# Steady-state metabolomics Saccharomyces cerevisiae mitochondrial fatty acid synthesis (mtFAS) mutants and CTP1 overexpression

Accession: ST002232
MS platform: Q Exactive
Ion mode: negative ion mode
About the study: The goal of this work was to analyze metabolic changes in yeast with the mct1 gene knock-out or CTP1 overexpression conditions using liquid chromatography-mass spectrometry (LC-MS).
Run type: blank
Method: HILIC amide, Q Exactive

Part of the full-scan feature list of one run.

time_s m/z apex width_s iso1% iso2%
87 82.030 7.7e5 1 - -
88 94.005 2.4e6 1 - -
88 154.996 1.4e6 23 - -
89 283.264 1.4e6 17 24 -
89 255.233 9.7e5 15 - -
90 118.005 3.4e6 1 - -
90 94.005 3.4e6 1 - -
90 132.021 2.6e6 1 - -
90 102.010 9.8e5 2 - -
90 183.043 8.7e5 1 - -
90 145.016 8.3e5 2 - -
90 93.021 7.4e5 1 - -
90 209.058 7.1e5 2 - -
90 122.000 6.6e5 1 - -
90 82.030 6.3e5 3 - -
90 177.042 6.2e5 2 - -
91 124.052 8.8e5 28 - -
92 244.985 2.0e6 39 - -
92 585.344 6.2e5 9 44 -
92 112.986 2.2e6 31 - -
93 151.052 1.2e6 3 - -
93 145.016 8.2e5 1 - -
93 90.013 6.9e5 2 - -
93 82.041 6.7e5 12 - -
93 97.005 5.8e5 3 - -
93 158.047 3.3e6 3 7 -
93 132.021 3.0e6 1 - -
93 182.047 2.9e6 3 - -
93 143.037 2.8e6 2 - -
93 213.090 2.6e6 17 - -
93 191.058 2.4e6 7 - -
93 223.074 2.1e6 1 - -
93 117.021 2.1e6 3 - -
93 163.063 2.1e6 4 - -
93 183.043 1.4e6 1 - -
93 102.010 1.2e6 1 - -
93 108.021 1.1e6 1 - -
93 111.020 1.1e6 2 - -
93 144.021 1.1e6 1 - -
93 135.020 1.1e6 1 - -
93 135.032 1.0e6 3 - -
93 238.085 1.0e6 7 - -
93 171.031 1.0e6 1 - -
93 183.031 9.9e5 1 - -
93 146.047 9.8e5 2 - -
93 123.020 9.6e5 3 - -
93 199.063 9.0e5 1 - -
93 188.058 8.9e5 3 - -
93 209.058 8.9e5 1 - -
93 93.021 8.6e5 1 - -
93 122.000 8.5e5 1 - -
93 121.005 8.4e5 1 - -
93 186.042 8.3e5 1 - -
93 212.058 7.9e5 2 - -
93 160.015 7.5e5 2 - -
93 134.000 7.5e5 1 - -
93 189.042 7.4e5 2 - -
93 177.042 7.3e5 1 - -
93 162.031 7.3e5 1 - -
93 203.058 7.3e5 1 - -
93 175.026 7.2e5 1 - -
93 173.066 7.1e5 3 - -
93 198.042 6.9e5 1 - -
93 207.042 6.8e5 1 - -
93 146.000 6.8e5 2 - -
93 250.085 6.7e5 1 - -
93 173.058 6.7e5 1 - -
93 210.042 6.0e5 1 - -
93 174.042 5.9e5 1 - -
93 224.058 5.9e5 1 - -
93 136.015 5.8e5 2 - -
94 186.079 2.7e6 27 - -
94 198.079 1.9e6 24 - -
94 225.090 1.7e6 17 - -
94 158.036 1.5e6 1 - -
94 105.046 1.2e6 30 - -
94 214.074 1.0e6 3 - -
94 212.094 9.8e5 26 - -
94 183.031 9.6e5 1 - -
94 185.083 9.3e5 26 - -
94 150.068 9.1e5 27 - -
94 183.068 8.8e5 26 - -
94 176.047 8.7e5 3 - -
94 181.052 7.6e5 9 - -
94 239.069 7.0e5 1 - -
94 174.031 6.6e5 1 - -
94 241.084 6.4e5 2 - -
94 172.052 5.9e5 3 - -
94 252.100 1.3e6 17 - -
94 106.045 1.3e6 2 - -
94 239.105 9.0e5 12 - -
94 227.105 9.2e5 20 - -
95 85.004 6.0e5 42 - -
95 230.986 2.5e6 39 - -
96 171.068 3.3e6 27 - -
96 111.000 3.0e6 24 6 -
96 147.068 3.0e6 27 - -
96 131.041 2.8e6 1 - -
96 159.068 2.8e6 27 - -
96 132.021 2.7e6 1 - -
